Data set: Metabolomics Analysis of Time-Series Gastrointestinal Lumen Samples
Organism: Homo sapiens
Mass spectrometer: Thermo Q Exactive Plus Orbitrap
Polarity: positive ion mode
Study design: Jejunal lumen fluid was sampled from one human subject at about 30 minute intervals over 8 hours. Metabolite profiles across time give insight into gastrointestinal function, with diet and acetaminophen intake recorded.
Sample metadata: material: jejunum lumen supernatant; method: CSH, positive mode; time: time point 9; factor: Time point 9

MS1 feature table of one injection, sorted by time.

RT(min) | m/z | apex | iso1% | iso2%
11.16 | 727.6400 | 1.4e5 | - | -
11.16 | 140.1269 | 1.2e5 | - | -
11.16 | 776.8143 | 1.2e5 | - | -
11.16 | 196.1205 | 1.1e5 | - | -
11.18 | 214.1131 | 1.9e5 | - | -
11.19 | 682.8085 | 1.2e5 | - | -
11.19 | 548.8301 | 1.1e5 | - | -
11.19 | 481.3999 | 1.1e5 | - | -
11.20 | 142.0042 | 3.6e5 | - | -
11.20 | 354.8960 | 1.6e5 | - | -
11.21 | 278.8944 | 1.0e5 | - | -
11.22 | 498.9031 | 3.4e5 | - | -
11.22 | 214.0679 | 2.5e5 | - | -
11.22 | 214.1163 | 2.1e5 | - | -
11.22 | 469.3306 | 1.4e5 | - | -
11.22 | 321.2607 | 1.3e5 | - | -
11.22 | 304.2623 | 2.0e5 | - | -
11.22 | 334.2367 | 1.9e5 | - | -
11.22 | 422.3278 | 1.6e5 | - | -
11.22 | 352.2474 | 1.4e5 | - | -
11.22 | 854.8294 | 1.3e5 | - | -
11.22 | 241.2230 | 1.3e5 | - | -
11.22 | 844.8011 | 1.0e5 | - | -
11.23 | 160.0317 | 1.0e5 | - | -
11.24 | 466.8867 | 1.5e5 | - | -
11.24 | 158.0197 | 1.3e5 | - | -
11.25 | 214.0679 | 2.7e5 | - | -
11.25 | 213.2284 | 2.0e5 | - | -
11.25 | 214.9573 | 2.3e5 | - | -
11.25 | 196.2207 | 1.2e5 | - | -
11.26 | 857.7609 | 2.4e5 | 22 | -
11.26 | 360.3250 | 1.1e5 | - | -
11.27 | 449.1554 | 1.2e5 | - | -
11.28 | 803.5466 | 3.0e5 | 62 | -
11.28 | 196.1596 | 1.7e5 | - | -
11.28 | 786.8423 | 1.3e5 | - | -
11.28 | 852.8050 | 1.2e5 | 80 | -
11.28 | 626.3508 | 1.2e5 | - | -
11.28 | 534.4536 | 1.6e5 | - | -
11.28 | 140.9976 | 1.1e5 | - | -
11.29 | 187.0583 | 2.6e5 | - | -
11.30 | 258.1508 | 2.4e5 | - | -
11.30 | 284.9114 | 1.6e5 | - | -
11.30 | 394.2946 | 1.0e5 | - | -
11.31 | 252.0467 | 1.8e5 | - | -
11.31 | 214.1131 | 1.6e5 | - | -
11.31 | 292.2271 | 1.1e5 | - | -
11.31 | 232.1151 | 1.0e5 | - | -
11.32 | 142.0044 | 4.4e5 | - | -
11.32 | 701.6234 | 3.0e5 | 40 | -
11.32 | 1025.8332 | 1.7e5 | 82 | 21
11.32 | 717.5974 | 1.4e5 | 71 | -
11.33 | 1020.8783 | 1.1e5 | 50 | -
11.34 | 214.9580 | 1.6e5 | - | -
11.35 | 173.0792 | 1.9e5 | - | -
11.35 | 849.7479 | 1.2e5 | - | -
11.35 | 278.8945 | 1.0e5 | - | -
11.36 | 183.1945 | 1.2e5 | - | -
11.37 | 844.7974 | 1.4e5 | - | -
11.37 | 214.1062 | 5.2e5 | - | -
11.37 | 214.0714 | 3.1e5 | - | -
11.37 | 130.1617 | 2.4e5 | - | -
11.37 | 909.7911 | 1.4e5 | - | -
11.37 | 198.1964 | 1.4e5 | - | -
11.38 | 217.1056 | 2.7e5 | - | -
11.38 | 422.3281 | 1.5e5 | - | -
11.38 | 447.9056 | 1.1e5 | - | -
11.39 | 196.1810 | 1.8e5 | - | -
11.39 | 158.0636 | 1.0e5 | - | -
11.40 | 588.8218 | 1.1e5 | - | -
11.40 | 160.0150 | 1.5e5 | - | -
11.41 | 180.1026 | 1.3e5 | - | -
11.41 | 786.8426 | 1.3e5 | - | -
11.41 | 312.2546 | 1.2e5 | - | -
11.41 | 381.2998 | 1.1e5 | - | -
11.42 | 214.1521 | 2.3e5 | - | -
11.42 | 337.2557 | 1.1e5 | - | -
11.42 | 344.8674 | 1.1e5 | - | -
11.43 | 436.3282 | 2.6e5 | - | -
11.43 | 227.9562 | 1.4e5 | - | -
11.43 | 199.1815 | 1.1e5 | - | -
11.43 | 558.8604 | 1.0e5 | - | -
11.43 | 236.1687 | 1.6e5 | - | -
11.43 | 214.0612 | 1.1e5 | - | -
11.45 | 125.1079 | 6.5e5 | - | -
11.45 | 666.8390 | 1.4e5 | - | -
11.45 | 228.2337 | 1.1e5 | - | -
11.45 | 608.8793 | 5.6e5 | - | -
11.46 | 342.8700 | 1.3e5 | - | -
11.46 | 724.6910 | 1.2e5 | - | -
11.48 | 1434.2958 | 2.6e5 | 43 | -
11.48 | 1428.3367 | 1.2e5 | - | -
11.48 | 304.1773 | 1.1e5 | - | -
11.49 | 196.1622 | 1.4e5 | - | -
11.50 | 1432.2889 | 5.3e5 | 106 | -
11.50 | 743.6134 | 4.3e5 | 51 | -
11.50 | 750.7158 | 2.7e5 | 56 | -
11.50 | 1117.9185 | 2.5e5 | 42 | -
11.50 | 213.2286 | 1.7e5 | - | -
11.50 | 466.3817 | 1.2e5 | - | -
11.50 | 663.4563 | 1.1e5 | - | -
11.50 | 278.2493 | 1.1e5 | - | -
11.50 | 838.8412 | 1.0e5 | - | -
11.52 | 490.8716 | 1.8e5 | - | -
11.53 | 448.3519 | 1.5e5 | - | -
11.53 | 854.8301 | 1.4e5 | - | -
11.53 | 158.0200 | 1.3e5 | - | -
11.54 | 196.1597 | 1.6e5 | - | -
11.54 | 225.2101 | 5.2e5 | - | -
11.56 | 372.0481 | 1.2e5 | - | -
11.56 | 369.3520 | 1.1e5 | - | -
11.57 | 214.0299 | 5.6e5 | - | -
11.57 | 140.9980 | 1.1e5 | - | -
11.57 | 164.1370 | 1.1e5 | - | -
11.57 | 718.8546 | 1.1e5 | - | -
11.58 | 158.9647 | 4.7e5 | - | -
11.58 | 214.0645 | 2.0e5 | - | -
11.58 | 478.8455 | 1.6e5 | - | -
11.59 | 218.1523 | 1.1e5 | - | -
11.60 | 702.8662 | 1.7e5 | - | -
11.60 | 462.8754 | 1.2e5 | - | -
11.60 | 540.8916 | 6.5e5 | - | -
11.60 | 886.7908 | 1.2e5 | - | -
11.61 | 214.1453 | 6.1e5 | - | -
11.61 | 350.2556 | 1.6e5 | - | -
11.61 | 252.2332 | 1.1e5 | - | -
11.62 | 196.1197 | 1.2e5 | - | -
11.64 | 214.0679 | 1.9e5 | - | -
11.65 | 258.1508 | 2.2e5 | - | -
11.65 | 239.2256 | 3.3e5 | - | -
11.65 | 422.3283 | 1.5e5 | - | -
11.65 | 142.1596 | 1.2e5 | - | -
11.65 | 431.9186 | 1.1e5 | - | -
11.65 | 337.2556 | 1.0e5 | - | -
11.65 | 155.1549 | 1.0e5 | - | -
11.66 | 378.2995 | 1.2e5 | - | -
11.66 | 213.1920 | 1.0e5 | - | -
11.67 | 294.9402 | 4.1e5 | - | -
11.67 | 803.5469 | 3.4e5 | 46 | -
11.67 | 252.0468 | 2.2e5 | - | -
11.67 | 217.0988 | 1.0e5 | - | -
11.68 | 556.8625 | 3.1e5 | - | -
11.68 | 430.2453 | 2.9e5 | - | -
11.68 | 144.1752 | 2.5e5 | - | -
11.68 | 173.0792 | 2.4e5 | - | -
11.68 | 237.0767 | 1.9e5 | - | -
11.68 | 304.2622 | 1.9e5 | - | -
11.68 | 334.2366 | 1.8e5 | - | -
11.68 | 469.3307 | 1.7e5 | - | -
11.68 | 319.2453 | 1.3e5 | - | -
11.68 | 264.9296 | 1.1e5 | - | -
11.68 | 223.2176 | 1.1e5 | - | -
11.69 | 598.8505 | 3.6e5 | - | -
11.69 | 449.3393 | 3.6e5 | 32 | -
11.69 | 734.8263 | 1.7e5 | - | -
11.69 | 546.8334 | 1.5e5 | - | -
11.69 | 626.3511 | 1.3e5 | - | -
11.69 | 160.0151 | 1.3e5 | - | -
11.69 | 232.1149 | 1.3e5 | - | -
11.69 | 650.8679 | 1.1e5 | - | -
11.69 | 360.3252 | 1.0e5 | - | -
11.70 | 318.2418 | 4.5e5 | - | -
11.70 | 336.2522 | 3.7e5 | - | -
11.70 | 566.8909 | 2.0e5 | - | -
11.70 | 534.8745 | 1.8e5 | - | -
11.70 | 624.8509 | 1.7e5 | - | -
11.70 | 321.2608 | 1.4e5 | - | -
11.70 | 352.2475 | 1.3e5 | - | -
11.70 | 170.1182 | 1.2e5 | - | -
11.71 | 215.1510 | 1.1e5 | - | -
11.71 | 488.8744 | 4.9e5 | - | -
11.71 | 196.1809 | 1.9e5 | - | -
11.71 | 198.1968 | 1.4e5 | - | -
11.72 | 241.2231 | 1.2e5 | - | -
11.72 | 278.2493 | 1.2e5 | - | -
11.73 | 1119.9338 | 2.3e5 | - | -
11.73 | 214.9576 | 2.1e5 | - | -
11.73 | 744.8542 | 2.1e5 | - | -
11.73 | 197.1682 | 1.3e5 | - | -
11.74 | 142.0043 | 4.2e5 | - | -
11.74 | 214.1096 | 3.0e5 | - | -
11.74 | 472.9040 | 6.6e5 | - | -
11.74 | 352.8990 | 4.7e5 | - | -
11.74 | 186.2225 | 1.9e5 | - | -
11.74 | 600.8479 | 1.2e5 | - | -
11.74 | 401.3753 | 1.2e5 | - | -
11.74 | 880.8378 | 1.2e5 | - | -
11.75 | 494.4133 | 6.0e5 | - | -
11.75 | 420.8866 | 5.7e5 | - | -
11.75 | 745.6290 | 4.0e5 | 53 | -
11.75 | 450.3595 | 2.7e5 | - | -
11.75 | 422.8837 | 2.3e5 | - | -
11.75 | 1120.9368 | 1.8e5 | - | -
11.75 | 548.4694 | 1.7e5 | - | -
11.75 | 458.4224 | 1.5e5 | - | -
11.75 | 760.8242 | 1.4e5 | - | -
11.75 | 177.0223 | 1.3e5 | - | -
11.75 | 506.4223 | 1.1e5 | - | -
11.76 | 465.3788 | 5.0e5 | - | -
11.76 | 198.1776 | 2.7e5 | - | -
